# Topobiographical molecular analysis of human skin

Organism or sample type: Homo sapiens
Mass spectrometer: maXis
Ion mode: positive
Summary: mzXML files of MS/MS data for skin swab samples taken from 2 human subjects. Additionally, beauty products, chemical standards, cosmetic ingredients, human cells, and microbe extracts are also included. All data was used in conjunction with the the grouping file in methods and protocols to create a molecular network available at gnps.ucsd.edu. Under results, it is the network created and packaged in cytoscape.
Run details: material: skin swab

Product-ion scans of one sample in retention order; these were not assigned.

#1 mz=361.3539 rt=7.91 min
M/Z|Height %
163.077|100
105.034|47
164.080|28
106.036|13
135.040|4
133.090|3
91.054|3
166.086|3
129.090|3
151.092|3
165.078|3
222.125|3

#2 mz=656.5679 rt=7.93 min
M/Z|Height %
639.505|100
177.112|29
640.505|27
133.083|18
313.310|16
309.275|15
595.482|15
221.139|14
357.335|14
339.106|14
653.425|13
415.251|12
219.122|11
337.111|11
639.406|11
368.765|10
97.104|10
653.595|10

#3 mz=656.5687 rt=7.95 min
M/Z|Height %
639.504|100
640.506|69
133.089|37
313.303|33
415.248|33
177.109|31
338.107|31
147.098|29
347.218|29
641.502|29
340.106|28
221.136|26
368.914|26
145.103|25
191.107|24
225.166|23
417.733|23
293.222|22

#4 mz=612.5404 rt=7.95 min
M/Z|Height %
595.475|100
177.111|39
596.481|37
221.142|22
597.492|19
371.223|17
357.335|15
313.303|15
609.472|14
161.122|12
191.182|12
233.115|12
309.272|12
133.090|12
139.111|12
229.098|12
372.230|12
177.094|11

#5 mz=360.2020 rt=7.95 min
M/Z|Height %
163.076|100
105.034|38
164.079|15
135.042|4
216.135|3
86.986|3
106.037|3
329.268|3
162.868|3
131.918|3
158.991|2
195.094|2

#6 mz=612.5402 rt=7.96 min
M/Z|Height %
595.479|100
596.481|42
133.086|22
221.135|15
313.315|13
371.223|13
177.115|11
357.334|11
222.136|10
309.186|10
463.394|9
337.104|9
597.484|8
125.131|7
202.003|6
203.167|6
265.171|6
283.109|6

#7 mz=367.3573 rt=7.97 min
M/Z|Height %
365.137|100
159.123|4
147.117|3
131.089|3
157.102|3
243.093|3
111.119|2
227.110|2

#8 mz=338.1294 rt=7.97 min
M/Z|Height %
97.099|100
197.063|74
332.219|71
177.161|66
308.154|63
149.099|58
107.964|55
171.136|53
225.116|53
132.994|50
175.108|50
319.303|37
336.169|37

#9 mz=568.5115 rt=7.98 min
M/Z|Height %
551.450|100
552.457|31
327.198|25
313.308|15
221.138|15
133.085|14
177.114|12
225.256|12
553.456|11
357.335|10
269.281|7
283.178|7
328.201|5
277.170|5
551.568|5
310.273|5
507.340|5
507.430|5

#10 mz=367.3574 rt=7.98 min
M/Z|Height %
365.136|100
243.098|6
247.245|5
135.121|3
131.086|3
145.097|3
326.838|3
241.188|2
255.276|2
201.161|2
272.240|2
233.216|2
133.097|2
147.119|2
178.994|2
185.127|2
199.025|2
244.095|2

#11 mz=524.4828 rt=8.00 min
M/Z|Height %
507.425|100
508.428|33
283.175|16
177.111|14
313.310|12
133.086|9
357.336|9
269.280|8
134.090|7
509.433|6
365.139|5
284.176|5
522.604|5
149.121|5
183.214|5
221.152|4
131.065|4
219.133|4

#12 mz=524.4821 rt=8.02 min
M/Z|Height %
507.426|100
283.178|46
508.428|24
133.085|13
314.313|10
284.178|9
177.109|8
509.436|8
522.594|7
161.084|6
275.270|6
313.305|6
355.266|6
329.218|5
264.236|5
376.345|5
494.298|5
141.169|5

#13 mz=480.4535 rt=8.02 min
M/Z|Height %
463.398|100
239.150|46
464.401|39
313.311|37
133.087|28
177.113|14
112.087|9
465.421|9
327.301|9
187.132|8
225.041|8
243.157|8
141.118|8
211.136|8
357.346|8
358.341|8
376.360|8
416.373|8

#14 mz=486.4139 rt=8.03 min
M/Z|Height %
405.354|100
406.358|68
215.136|42
95.088|38
299.299|38
331.220|37
399.300|34
136.077|32
153.058|32
197.010|32
407.358|31
484.393|31
484.467|31
195.122|29
337.327|29

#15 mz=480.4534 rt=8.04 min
M/Z|Height %
463.397|100
464.400|44
239.149|29
133.085|28
465.402|16
416.360|11
240.156|10
357.334|9
121.105|7
203.186|7
190.169|7
449.780|7
195.125|6
224.064|6
375.346|6
127.150|6
177.114|6
299.067|6

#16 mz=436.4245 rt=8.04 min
M/Z|Height %
419.371|100
420.374|35
195.121|32
133.088|21
177.111|17
239.146|17
421.372|13
313.304|12
137.130|11
154.172|11
134.092|10
205.107|10
223.118|10
225.271|10
153.089|9
196.120|9
161.112|9
416.203|9

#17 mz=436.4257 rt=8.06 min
M/Z|Height %
419.375|100
195.123|70
420.375|41
133.086|13
421.379|12
177.112|11
391.342|11
151.097|10
169.196|10
196.123|9
171.142|8
225.256|8
271.253|7
313.331|7
347.285|7
127.155|7
235.129|7
111.119|7

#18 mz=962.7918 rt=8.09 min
M/Z|Height %
231.199|100
173.155|97
115.110|63
117.091|63
397.387|63
617.339|63
713.536|61
230.962|58
289.237|58
505.349|58
954.157|58
757.217|55
908.990|55
297.089|53
355.177|53
143.105|50
219.100|50
243.170|50

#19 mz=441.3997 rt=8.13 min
M/Z|Height %
149.095|100
119.085|80
121.100|64
188.150|62
207.181|56
407.816|52
236.011|50
189.095|48
136.082|46
380.390|46
397.986|46
135.080|44
191.179|44
287.238|44
95.084|42
159.115|42
177.126|42
245.223|42

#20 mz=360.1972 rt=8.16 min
M/Z|Height %
163.075|100
105.033|45
164.081|12
106.038|6
336.881|4
91.056|4
295.139|4
321.111|4
195.119|4
291.166|4
310.721|4
215.177|3
350.330|3
123.041|3
162.853|3
232.105|3
319.137|3
233.154|3

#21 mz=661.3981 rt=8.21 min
M/Z|Height %
541.408|100
439.414|59
651.461|57
309.275|54
659.451|53
467.369|46
365.137|40
493.352|40
129.090|38
557.406|38
650.974|38
233.154|37
155.077|35
461.848|35
518.888|35
542.419|35
142.932|34
173.093|34

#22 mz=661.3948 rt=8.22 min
M/Z|Height %
541.408|100
542.410|64
582.502|52
498.379|26
497.384|24
650.958|23
557.408|22
142.938|21
239.090|21
210.120|21
469.366|19
582.403|19
575.464|19
133.085|18
195.059|18
286.136|18
659.693|18
609.447|17

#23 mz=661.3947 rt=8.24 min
M/Z|Height %
541.409|100
542.412|82
195.057|36
309.283|36
583.483|34
177.105|29
239.085|29
537.369|27
582.495|27
265.100|26
557.411|26
142.941|24
658.478|24
659.418|23
558.406|22
309.121|22
131.072|21
173.153|20

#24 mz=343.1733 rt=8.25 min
M/Z|Height %
163.076|100
105.034|34
164.078|21
341.237|11
163.150|7
145.017|6
127.150|5
106.036|5
116.985|5
221.124|5
249.181|5
141.115|4

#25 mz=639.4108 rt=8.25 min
M/Z|Height %
559.418|100
560.421|38
561.427|14
557.467|10
329.247|9
181.102|7
311.216|7
323.179|7
172.032|7
507.407|7
606.543|7
337.203|6
309.193|6
525.358|6
555.450|6
629.976|6
133.083|6
269.230|6

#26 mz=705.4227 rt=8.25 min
M/Z|Height %
365.134|100
585.431|29
586.438|18
366.141|18
581.394|10
265.102|9
309.280|7
602.429|6
291.209|6
367.140|6
123.089|6
604.442|6
150.089|5
193.169|5
311.882|5
327.139|5
411.176|5
622.400|5

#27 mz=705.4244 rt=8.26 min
M/Z|Height %
365.135|100
585.433|31
366.140|26
586.443|6
163.075|6
541.400|6
287.149|5
195.059|5
309.124|5
343.155|5
142.941|4
283.107|4
604.447|4
161.137|4
163.099|4
193.059|4
605.442|4
214.125|3

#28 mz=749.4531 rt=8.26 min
M/Z|Height %
629.458|100
630.461|79
648.476|39
231.198|34
327.751|30
631.469|29
365.135|26
177.095|24
683.166|24
137.132|23
203.166|22
298.740|21
239.156|19
270.216|19
292.923|19
301.212|19
338.087|19
527.950|19

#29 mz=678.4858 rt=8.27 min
M/Z|Height %
365.138|100
337.106|44
598.488|21
366.135|20
599.490|18
338.107|11
581.473|11
603.432|9
307.268|5
676.510|4
299.032|4
591.482|4
529.115|4
97.102|4
550.289|4
636.346|4
337.199|3
582.472|3

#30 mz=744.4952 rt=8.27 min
M/Z|Height %
647.472|100
648.474|42
629.454|21
233.179|15
173.154|13
742.559|12
243.170|12
214.154|11
299.239|10
465.381|10
353.146|10
272.200|9
400.370|9
270.733|9
365.129|9
595.890|8
603.511|8
233.073|8

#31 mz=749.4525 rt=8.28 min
M/Z|Height %
629.460|100
630.469|42
365.136|37
115.108|37
173.151|30
648.477|21
233.176|21
649.474|19
231.198|17
149.109|16
747.550|15
449.371|15
327.766|14
385.800|14
585.423|14
243.163|13
290.224|13
203.166|13

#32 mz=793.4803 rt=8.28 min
M/Z|Height %
673.489|100
692.490|65
693.501|44
339.258|37
676.499|36
512.346|35
706.399|33
239.177|31
586.420|31
692.553|31
109.097|29
365.133|29
367.182|29
523.691|29
262.049|28
195.058|27
265.102|27
395.768|27

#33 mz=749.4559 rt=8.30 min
M/Z|Height %
629.458|100
648.476|41
173.155|36
231.201|32
630.455|30
91.085|24
243.179|24
322.284|23
647.474|22
255.950|21
651.664|21
747.511|21
289.230|20
293.144|19
539.179|19
585.438|19
328.259|18
409.858|18

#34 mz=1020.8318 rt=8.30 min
M/Z|Height %
661.395|100
249.024|92
554.312|92
771.531|92
214.140|85
115.111|81
309.272|81
231.185|77
235.077|77
247.186|77
791.385|77
307.268|73
563.384|73
573.377|73
793.439|73
1018.648|58
715.523|54

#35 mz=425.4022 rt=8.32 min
M/Z|Height %
205.194|100
217.194|65
135.116|44
109.102|42
407.367|39
269.229|38
191.178|34
231.220|31
219.214|30
163.146|29
311.275|28
177.165|28
221.190|28
329.287|27
203.182|26
257.225|26
245.223|23
149.133|21

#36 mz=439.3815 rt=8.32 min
M/Z|Height %
105.071|100
133.102|98
149.092|88
163.076|85
255.229|83
135.119|78
287.237|78
219.212|66
239.180|66
278.983|66
114.136|63
163.151|61
111.119|59
119.085|59
125.098|59
200.914|59
205.195|59
109.098|56

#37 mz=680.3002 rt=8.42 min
M/Z|Height %
365.137|100
337.106|34
366.137|24
338.105|16
367.147|11
161.137|6
181.999|5
172.032|5
597.274|5
369.361|4
577.894|4
185.798|4
309.237|4
313.274|4
503.504|4
508.424|4
275.108|4
345.120|4

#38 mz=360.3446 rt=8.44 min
M/Z|Height %
163.075|100
105.033|46
164.078|17
221.115|4
189.117|4
102.066|4
106.043|3
165.083|3

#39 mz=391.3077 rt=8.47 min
M/Z|Height %
149.023|100
167.034|22
150.024|19
121.030|16
159.113|9
117.076|7
241.183|7
107.083|6
113.138|6
133.100|6
170.128|6
329.983|6
389.275|6
129.058|6
130.054|6
223.139|6
131.081|6
235.229|6

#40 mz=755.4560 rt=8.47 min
M/Z|Height %
365.136|100
366.142|22
751.562|11
288.249|8
214.156|7
289.240|7
347.262|7
207.133|7
708.313|7
115.111|6
751.476|6
185.134|6
272.190|6
272.709|6
300.230|6
157.104|6
189.016|6
412.378|6

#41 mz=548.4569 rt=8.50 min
M/Z|Height %
539.913|100
540.419|69
540.917|49
542.383|43
542.891|41
541.418|37
233.200|26
337.098|26
539.504|23
289.243|20
269.717|19
173.156|18
277.217|17
231.192|16
327.756|16
349.266|15
196.148|15
214.153|15

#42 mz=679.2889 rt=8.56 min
M/Z|Height %
365.137|100
337.106|51
366.137|39
338.104|22
367.142|7
173.153|5
177.116|5
154.098|5
269.243|5
336.867|5
366.333|5
477.051|5
283.030|5
143.082|4
667.525|4
123.082|4
165.162|4
339.107|4

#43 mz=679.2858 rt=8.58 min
M/Z|Height %
365.137|100
337.106|50
366.140|23
338.107|7
367.143|5
676.582|5
485.343|4
125.098|4
237.170|4
676.472|4
253.152|4
191.105|3
662.992|3
339.113|3
121.914|3
367.327|3
84.040|3
109.097|3

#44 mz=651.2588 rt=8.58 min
M/Z|Height %
337.103|100
338.106|31
339.108|10
636.613|8
88.912|7
411.107|7
619.579|6
133.092|6
406.933|6
259.166|5
476.782|5
253.136|5
280.284|5
340.104|5
141.055|5
217.045|5
261.142|5
637.578|5

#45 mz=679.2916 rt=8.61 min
M/Z|Height %
365.137|100
337.105|51
366.139|42
338.104|5
367.136|5
321.343|4
145.101|4
243.152|4
447.228|4
629.472|4
657.561|4
338.145|4
383.129|4
395.356|4
620.505|4
335.194|4
339.112|4
365.086|4

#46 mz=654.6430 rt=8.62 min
M/Z|Height %
337.105|100
338.106|37
339.108|12
636.598|10
280.274|10
277.243|9
636.541|9
340.115|9
649.372|9
93.073|8
171.014|8
211.148|8
240.267|8
112.087|8
280.087|8
343.884|8
358.946|8
652.350|8

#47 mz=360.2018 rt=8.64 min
M/Z|Height %
163.076|100
105.034|42
164.078|16
106.035|7
151.092|3
165.083|3
265.177|3
104.987|2
79.042|2
357.734|2
329.081|2
105.009|2
158.931|2
221.118|2

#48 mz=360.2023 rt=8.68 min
M/Z|Height %
163.075|100
105.033|51
164.077|20
106.039|7
270.991|5
165.076|4
221.118|4
225.184|3
358.355|3
263.125|3
304.743|3

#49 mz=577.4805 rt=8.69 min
M/Z|Height %
568.933|100
569.429|56
571.414|34
298.745|31
337.104|28
571.911|25
328.253|21
261.111|20
365.138|19
536.575|19
569.941|19
572.413|18
173.155|18
174.155|17
560.497|17
227.212|17
231.195|16
243.176|16

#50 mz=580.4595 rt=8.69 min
M/Z|Height %
577.444|100
578.450|65
568.931|50
569.944|47
569.432|37
577.944|35
231.192|34
298.745|32
578.947|29
291.215|26
571.410|23
115.110|22
571.912|21
185.132|19
243.171|19
272.194|19
310.168|19
261.200|18

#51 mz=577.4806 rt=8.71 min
M/Z|Height %
569.433|100
568.932|60
173.152|40
569.932|40
115.112|26
337.103|23
571.914|23
231.195|21
214.159|20
571.407|20
357.279|18
117.092|16
330.239|16
365.129|15
299.263|11
533.001|11
560.511|11
203.164|11

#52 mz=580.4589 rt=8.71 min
M/Z|Height %
577.448|100
577.948|99
569.430|84
568.935|69
578.445|67
571.909|63
571.412|39
231.192|39
569.936|39
173.152|36
578.942|34
269.720|33
289.230|33
115.113|31
560.512|28
536.567|26
233.173|24
217.127|21

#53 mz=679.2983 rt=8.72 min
M/Z|Height %
365.136|100
337.104|48
366.139|22
338.110|10
367.145|5
243.106|3
634.416|3
217.098|2
677.479|2
676.510|2
250.923|2
676.615|2

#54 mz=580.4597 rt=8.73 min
M/Z|Height %
577.946|100
578.451|70
577.448|69
568.931|43
571.408|38
173.153|34
115.110|31
578.958|24
569.430|23
231.196|23
570.434|20
569.931|18
214.157|15
289.235|14
572.417|14
233.178|13
117.089|13
571.912|12

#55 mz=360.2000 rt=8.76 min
M/Z|Height %
163.075|100
105.034|36
164.079|14
106.037|5
327.236|3
163.119|3
165.078|2
127.952|2
278.077|2

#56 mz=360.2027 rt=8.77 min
M/Z|Height %
163.075|100
105.033|29
164.077|14
106.036|5
107.970|4
162.891|2
177.073|2
188.997|2
93.021|2
105.054|2

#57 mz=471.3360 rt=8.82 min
M/Z|Height %
143.073|100
175.014|82
455.383|66
454.350|45
164.073|43
255.199|43
431.132|41
239.137|39
143.093|37
217.092|37
423.364|37
430.014|37
468.362|37
123.082|36
184.886|36
469.306|36
109.103|34
295.299|34

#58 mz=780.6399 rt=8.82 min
M/Z|Height %
365.134|100
471.312|20
115.110|18
366.123|17
255.233|15
337.113|14
173.149|13
778.684|13
149.104|12
713.594|11
159.139|11
174.154|11
213.155|11
591.467|11
128.952|10
99.077|10
157.124|10
340.112|9

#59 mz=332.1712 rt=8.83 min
M/Z|Height %
149.061|100
105.034|37
150.063|12
152.066|7
209.110|5
151.060|5
106.037|4
303.065|4

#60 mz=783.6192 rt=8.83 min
M/Z|Height %
365.137|100
781.090|70
780.590|58
781.592|45
337.107|38
366.141|27
471.309|27
782.085|19
472.310|15
505.331|11
441.301|11
173.153|10
779.576|10
773.117|10
108.092|8
367.140|8
115.081|8
659.479|8

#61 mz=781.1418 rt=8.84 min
M/Z|Height %
365.137|100
285.269|26
778.651|24
465.363|23
366.141|21
772.080|18
117.091|16
255.234|16
283.263|13
471.314|12
115.113|12
231.198|12
317.168|12
777.625|11
361.236|11
778.461|11
779.547|11
173.153|10

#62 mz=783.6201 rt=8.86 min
M/Z|Height %
365.133|100
781.588|66
780.589|62
781.089|37
173.150|26
782.086|23
773.098|15
231.194|14
366.141|13
781.659|13
337.106|12
772.067|11
338.107|9
485.352|9
115.110|9
772.632|8
255.223|8
175.133|7

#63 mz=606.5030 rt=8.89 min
M/Z|Height %
597.950|100
598.454|67
173.154|39
117.092|23
115.111|23
233.173|20
600.443|19
327.772|18
598.958|18
365.134|17
212.177|11
550.247|11
270.213|10
414.824|10
337.108|10
366.142|10
487.276|10
267.156|9

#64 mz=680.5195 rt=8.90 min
M/Z|Height %
365.134|100
337.104|47
663.454|47
366.138|30
664.459|26
439.202|24
383.139|24
327.076|15
495.270|13
338.106|13
384.145|10
440.208|9
251.049|8
496.277|7
662.606|7
665.455|5
607.396|5
307.107|4

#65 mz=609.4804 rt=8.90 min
M/Z|Height %
606.964|100
607.470|87
606.470|75
598.456|46
597.957|39
173.156|32
607.969|27
598.959|19
233.169|18
423.358|16
600.439|16
272.196|15
599.456|15
269.716|14
330.236|13
115.079|12
365.135|12
117.090|10

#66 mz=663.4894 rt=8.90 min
M/Z|Height %
383.142|100
327.080|78
328.082|64
439.208|59
607.400|54
495.269|43
608.384|38
440.204|31
251.047|30
582.780|26
475.355|24
648.632|24
132.096|23
489.328|23
141.110|22
277.246|22
301.223|22
351.220|22

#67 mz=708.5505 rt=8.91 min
M/Z|Height %
365.135|100
366.137|31
663.450|16
383.142|12
439.200|9
327.077|8
367.138|6
664.456|5
251.045|5
440.204|4
439.245|4
495.264|4
307.099|3
704.498|3
391.881|3
665.460|3
194.781|3
310.234|3

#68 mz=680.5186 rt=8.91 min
M/Z|Height %
365.136|100
663.450|61
337.104|39
664.454|36
383.142|28
366.139|24
327.077|20
495.264|18
439.202|17
338.108|14
440.205|12
665.458|9
607.391|9
251.044|7
384.148|6
608.396|6
339.111|4
663.533|4

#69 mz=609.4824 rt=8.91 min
M/Z|Height %
606.466|100
607.469|84
606.971|70
598.451|48
173.153|41
115.111|26
607.962|26
598.955|21
327.769|20
175.128|17
174.156|17
243.170|16
117.092|16
600.431|14
424.818|14
601.448|13
597.951|12
269.716|11

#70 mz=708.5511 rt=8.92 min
M/Z|Height %
365.136|100
366.137|27
439.203|22
663.456|20
495.265|14
383.140|12
664.459|10
327.078|9
367.136|5
440.214|5
307.104|4
510.475|3
364.785|3
364.922|3
142.996|3
268.144|3
375.203|3
298.740|3

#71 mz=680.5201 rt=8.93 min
M/Z|Height %
365.136|100
663.453|97
664.456|59
337.105|56
383.140|39
439.203|37
665.463|19
495.265|18
327.076|16
366.140|13
384.143|11
607.388|11
338.109|10
440.206|10
251.048|8
307.106|8
328.081|7
496.270|6

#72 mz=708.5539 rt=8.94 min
M/Z|Height %
365.135|100
664.461|35
663.457|28
366.140|20
383.141|18
327.077|16
495.268|14
439.201|14
440.207|10
384.138|9
551.309|7
367.142|7
607.367|6
705.490|5
496.261|5
698.515|4
441.212|4
665.464|4

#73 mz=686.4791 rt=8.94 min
M/Z|Height %
367.144|100
684.624|95
384.136|77
377.333|64
434.400|64
683.456|64
115.120|62
365.127|62
402.234|62
307.253|59
384.200|59
665.458|59
666.460|59
129.092|56
364.247|56
385.146|56
201.128|54
251.150|54

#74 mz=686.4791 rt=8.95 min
M/Z|Height %
666.461|100
665.453|44
385.142|40
293.188|32
315.284|32
677.499|31
679.860|31
261.708|29
657.555|29
683.005|29
683.509|29
305.184|28
322.217|28
151.114|27
175.134|27
270.226|27
412.350|27
549.259|27
